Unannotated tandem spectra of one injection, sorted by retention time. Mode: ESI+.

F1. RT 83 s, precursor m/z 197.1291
{84.963, 8%}
{106.992, 8%}
{110.065, 8%}
{125.074, 7%}
{134.944, 9%}
{138.952, 12%}
{140.966, 7%}
{152.958, 9%}
{156.964, 12%}
{167.067, 10%}
{174.975, 100%}
{176.981, 8%}
{192.987, 16%}
{194.994, 13%}

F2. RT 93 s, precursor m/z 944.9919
{161.020, 28%}
{234.988, 30%}
{655.353, 40%}
{659.976, 29%}
{680.778, 25%}
{944.990, 100%}

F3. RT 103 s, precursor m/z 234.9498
{103.060, 8%}
{120.089, 10%}
{120.955, 13%}
{132.911, 7%}
{136.047, 7%}
{140.920, 7%}
{168.933, 8%}
{174.989, 8%}
{180.921, 13%}
{198.930, 14%}
{200.928, 11%}
{204.944, 14%}
{208.924, 19%}
{234.949, 100%}

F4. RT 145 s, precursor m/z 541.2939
{84.052, 10%}
{139.089, 22%}
{157.105, 9%}
{165.104, 23%}
{183.113, 12%}
{184.101, 16%}
{208.110, 10%}
{209.093, 20%}
{212.113, 10%}
{213.123, 100%}
{284.155, 9%}
{329.178, 16%}
{330.185, 9%}
{541.297, 13%}

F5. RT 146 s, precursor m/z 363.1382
{86.036, 13%}
{113.075, 15%}
{141.068, 12%}
{148.042, 17%}
{150.060, 25%}
{193.086, 13%}
{205.098, 30%}
{231.081, 16%}
{232.107, 19%}
{233.090, 15%}
{260.101, 36%}
{276.098, 14%}
{278.112, 67%}
{304.091, 100%}

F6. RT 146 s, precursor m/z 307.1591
{100.080, 32%}
{110.075, 20%}
{137.110, 76%}
{156.078, 38%}
{162.057, 13%}
{203.122, 14%}
{220.186, 14%}
{221.107, 14%}
{221.168, 25%}
{249.095, 13%}
{262.190, 18%}
{264.207, 100%}
{266.186, 41%}
{267.110, 14%}

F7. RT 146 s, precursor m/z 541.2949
{116.075, 10%}
{139.090, 23%}
{165.105, 29%}
{181.095, 12%}
{183.112, 18%}
{184.097, 10%}
{201.124, 16%}
{208.112, 10%}
{209.097, 10%}
{211.111, 8%}
{213.122, 100%}
{268.126, 10%}
{312.154, 29%}
{329.181, 23%}

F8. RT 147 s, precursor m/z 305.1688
{100.081, 45%}
{101.075, 12%}
{110.076, 20%}
{133.084, 14%}
{137.112, 100%}
{143.076, 17%}
{158.101, 11%}
{159.103, 12%}
{176.079, 14%}
{221.104, 22%}
{221.166, 69%}
{249.096, 12%}
{262.185, 14%}
{264.208, 25%}

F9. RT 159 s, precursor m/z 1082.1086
{118.078, 7%}
{144.083, 100%}
{145.091, 14%}
{152.067, 9%}
{157.085, 11%}
{161.108, 59%}
{168.067, 10%}
{199.106, 7%}
{221.121, 7%}
{266.077, 7%}
{318.172, 7%}
{573.221, 7%}
{916.416, 8%}
{990.673, 7%}

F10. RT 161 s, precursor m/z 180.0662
{77.044, 19%}
{91.061, 34%}
{92.059, 5%}
{102.050, 8%}
{103.058, 100%}
{104.062, 17%}
{105.040, 48%}
{106.038, 7%}
{119.072, 10%}
{120.085, 54%}
{132.043, 5%}
{134.060, 5%}
{167.075, 5%}
{176.979, 7%}

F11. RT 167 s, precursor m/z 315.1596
{84.090, 9%}
{110.078, 23%}
{116.074, 18%}
{129.108, 10%}
{134.099, 100%}
{135.100, 18%}
{152.075, 17%}
{175.119, 15%}
{200.128, 12%}
{201.126, 10%}
{216.109, 10%}
{217.152, 11%}
{255.079, 9%}
{263.111, 9%}

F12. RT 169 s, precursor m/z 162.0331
{89.044, 43%}
{91.061, 12%}
{106.070, 10%}
{107.052, 10%}
{115.044, 6%}
{116.053, 100%}
{117.059, 8%}
{126.039, 6%}
{133.054, 15%}
{134.063, 29%}
{135.066, 8%}
{143.039, 10%}
{144.047, 56%}
{145.053, 13%}

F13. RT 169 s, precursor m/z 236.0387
{107.052, 12%}
{116.054, 13%}
{134.065, 9%}
{144.047, 11%}
{146.064, 10%}
{162.057, 100%}
{163.060, 15%}
{164.072, 31%}
{179.118, 12%}
{196.024, 7%}
{200.002, 12%}
{202.021, 8%}
{210.041, 12%}
{228.020, 11%}

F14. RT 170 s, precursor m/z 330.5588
{162.057, 100%}
{163.060, 10%}
{202.018, 4%}
{208.062, 22%}
{228.052, 5%}
{236.024, 5%}
{238.037, 14%}
{246.005, 13%}
{254.034, 8%}
{256.049, 23%}
{264.018, 8%}
{282.028, 65%}
{283.032, 9%}
{300.039, 17%}

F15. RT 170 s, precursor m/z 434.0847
{162.057, 43%}
{163.060, 4%}
{190.051, 6%}
{208.061, 60%}
{209.066, 7%}
{230.042, 100%}
{231.042, 1%}
{238.037, 1%}
{246.008, 4%}
{248.047, 1%}
{264.019, 5%}
{282.029, 32%}
{283.034, 4%}
{300.039, 7%}

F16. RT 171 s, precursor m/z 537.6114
{162.056, 30%}
{163.061, 5%}
{190.050, 16%}
{191.056, 2%}
{208.061, 100%}
{209.065, 12%}
{210.065, 3%}
{282.027, 9%}
{283.029, 2%}
{453.058, 54%}
{454.062, 13%}
{457.071, 2%}
{471.069, 27%}
{472.072, 6%}

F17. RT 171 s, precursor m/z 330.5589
{162.057, 100%}
{163.061, 8%}
{190.050, 7%}
{208.060, 8%}
{220.028, 4%}
{228.054, 6%}
{238.038, 11%}
{246.007, 10%}
{254.033, 6%}
{256.048, 19%}
{264.016, 12%}
{282.027, 55%}
{283.029, 8%}
{300.037, 9%}

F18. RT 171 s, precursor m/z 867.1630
{162.060, 1%}
{190.052, 1%}
{208.061, 8%}
{282.027, 2%}
{453.059, 100%}
{454.062, 24%}
{455.063, 4%}
{471.069, 41%}
{472.070, 8%}
{473.074, 2%}
{494.084, 2%}
{660.110, 2%}
{698.060, 2%}
{699.062, 1%}

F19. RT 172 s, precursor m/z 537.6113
{162.056, 46%}
{163.059, 6%}
{190.051, 33%}
{191.055, 4%}
{208.060, 100%}
{209.064, 14%}
{282.028, 11%}
{300.036, 3%}
{440.252, 2%}
{453.059, 76%}
{454.061, 16%}
{455.060, 3%}
{471.069, 27%}
{472.073, 7%}

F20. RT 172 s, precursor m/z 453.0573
{162.057, 27%}
{163.055, 5%}
{210.044, 6%}
{228.054, 15%}
{238.038, 19%}
{246.007, 18%}
{247.011, 6%}
{254.031, 5%}
{256.048, 22%}
{257.047, 9%}
{264.016, 15%}
{282.028, 100%}
{283.029, 7%}
{300.039, 23%}

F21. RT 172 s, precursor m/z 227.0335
{106.069, 3%}
{116.051, 5%}
{134.064, 14%}
{144.046, 25%}
{145.045, 4%}
{162.057, 100%}
{163.058, 10%}
{174.024, 7%}
{192.031, 5%}
{202.017, 7%}
{207.031, 3%}
{208.029, 7%}
{210.044, 17%}
{220.025, 10%}

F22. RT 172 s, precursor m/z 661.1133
{162.057, 20%}
{190.050, 8%}
{208.059, 15%}
{209.063, 4%}
{246.008, 4%}
{264.014, 10%}
{282.027, 60%}
{283.034, 10%}
{300.037, 11%}
{453.058, 100%}
{454.061, 22%}
{457.055, 3%}
{471.067, 37%}
{472.071, 10%}

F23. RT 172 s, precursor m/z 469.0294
{146.064, 19%}
{162.058, 100%}
{188.070, 34%}
{215.136, 21%}
{233.984, 17%}
{235.998, 23%}
{237.978, 31%}
{251.993, 17%}
{262.018, 23%}
{282.031, 20%}
{351.037, 21%}
{379.042, 28%}
{397.047, 55%}
{399.058, 21%}

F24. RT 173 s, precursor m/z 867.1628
{114.059, 2%}
{162.054, 2%}
{204.088, 4%}
{208.059, 8%}
{213.123, 4%}
{453.059, 100%}
{454.061, 16%}
{455.062, 3%}
{470.118, 2%}
{471.069, 35%}
{472.070, 9%}
{659.328, 2%}
{660.108, 4%}
{698.039, 2%}

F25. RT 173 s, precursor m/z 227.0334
{107.051, 5%}
{116.053, 14%}
{117.072, 5%}
{134.064, 28%}
{144.046, 9%}
{162.056, 100%}
{163.059, 11%}
{172.043, 7%}
{174.021, 6%}
{174.988, 10%}
{202.015, 7%}
{207.020, 6%}
{210.044, 22%}
{220.028, 15%}

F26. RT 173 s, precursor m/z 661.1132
{162.060, 25%}
{208.049, 12%}
{208.065, 12%}
{258.155, 9%}
{263.053, 10%}
{264.023, 12%}
{282.025, 78%}
{300.035, 27%}
{341.165, 11%}
{379.174, 12%}
{453.052, 100%}
{454.060, 34%}
{471.057, 19%}
{474.276, 10%}

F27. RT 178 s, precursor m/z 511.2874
{97.035, 12%}
{112.115, 26%}
{129.106, 11%}
{129.143, 37%}
{153.059, 14%}
{195.063, 16%}
{262.138, 10%}
{284.095, 11%}
{298.096, 11%}
{356.149, 10%}
{366.129, 15%}
{437.206, 26%}
{494.255, 23%}
{511.287, 100%}

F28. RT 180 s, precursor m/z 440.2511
{107.053, 21%}
{147.048, 15%}
{177.057, 11%}
{203.120, 10%}
{204.127, 13%}
{246.112, 42%}
{253.084, 28%}
{352.152, 100%}
{353.155, 19%}
{369.179, 58%}
{370.183, 11%}
{423.227, 36%}
{424.226, 11%}
{440.252, 24%}

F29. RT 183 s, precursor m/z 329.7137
{86.100, 15%}
{105.062, 22%}
{110.076, 24%}
{120.085, 15%}
{132.047, 100%}
{146.062, 15%}
{159.091, 13%}
{175.118, 26%}
{185.169, 15%}
{229.156, 19%}
{240.135, 19%}
{244.105, 50%}
{245.113, 14%}
{259.142, 12%}

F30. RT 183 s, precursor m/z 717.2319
{171.083, 8%}
{185.126, 7%}
{187.072, 8%}
{208.065, 8%}
{232.136, 8%}
{239.142, 9%}
{348.143, 11%}
{350.136, 10%}
{370.068, 7%}
{370.112, 100%}
{371.116, 14%}
{419.096, 11%}
{471.670, 8%}
{567.124, 11%}

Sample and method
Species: Mus musculus
MS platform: maXis 4G
Preparation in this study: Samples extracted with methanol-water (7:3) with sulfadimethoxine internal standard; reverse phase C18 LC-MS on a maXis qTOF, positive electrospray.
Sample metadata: treatment: vehicle; extract: methanol-water (7:3); time: time point 1; material: feces
Study: Bile acids gavage experiment
